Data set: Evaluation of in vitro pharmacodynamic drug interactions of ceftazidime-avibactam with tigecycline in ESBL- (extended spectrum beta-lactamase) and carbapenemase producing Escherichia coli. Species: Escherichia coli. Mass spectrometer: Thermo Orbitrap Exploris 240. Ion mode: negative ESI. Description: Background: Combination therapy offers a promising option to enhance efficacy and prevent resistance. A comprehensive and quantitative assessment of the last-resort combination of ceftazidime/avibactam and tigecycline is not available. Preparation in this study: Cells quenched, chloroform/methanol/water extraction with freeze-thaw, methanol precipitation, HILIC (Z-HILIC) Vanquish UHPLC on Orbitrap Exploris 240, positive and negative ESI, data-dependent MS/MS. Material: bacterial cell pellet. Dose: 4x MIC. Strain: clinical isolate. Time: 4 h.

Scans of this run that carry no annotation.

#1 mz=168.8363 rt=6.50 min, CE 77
INTENSE (> 33 %)	168.836
FAINT (≤ 8 %)	51.232 / 62.890 / 97.779 / 101.447 / 138.055

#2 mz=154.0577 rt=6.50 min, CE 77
INTENSE (> 33 %)	47.999
FAINT (≤ 8 %)	105.051 / 154.058

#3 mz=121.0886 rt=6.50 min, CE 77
INTENSE (> 33 %)	121.089
FAINT (≤ 8 %)	47.343 / 87.432

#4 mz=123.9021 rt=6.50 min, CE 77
INTENSE (> 33 %)	123.902
FAINT (≤ 8 %)	40.660 / 41.015 / 47.687 / 52.649 / 53.228 / 73.792 / 75.362 / 90.429 / 101.574

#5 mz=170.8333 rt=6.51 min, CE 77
INTENSE (> 33 %)	170.833
FAINT (≤ 8 %)	48.991 / 49.897 / 89.024 / 104.141

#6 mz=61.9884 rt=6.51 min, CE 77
INTENSE (> 33 %)	61.988
FAINT (≤ 8 %)	45.993

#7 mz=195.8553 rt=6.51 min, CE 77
INTENSE (> 33 %)	61.988
FAINT (≤ 8 %)	45.994 / 195.857

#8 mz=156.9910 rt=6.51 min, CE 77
INTENSE (> 33 %)	59.014
FAINT (≤ 8 %)	80.100 / 112.923

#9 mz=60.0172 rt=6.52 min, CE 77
INTENSE (> 33 %)	60.017
FAINT (≤ 8 %)	59.014

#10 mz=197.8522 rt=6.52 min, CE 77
INTENSE (> 33 %)	61.988
FAINT (≤ 8 %)	45.993 / 197.853

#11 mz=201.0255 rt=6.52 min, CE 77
INTENSE (> 33 %)	59.014
MODERATE (8–33 %)	201.026
FAINT (≤ 8 %)	61.989 / 157.036

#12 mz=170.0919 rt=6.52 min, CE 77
INTENSE (> 33 %)	72.009 / 153.065
MODERATE (8–33 %)	109.076 / 170.092
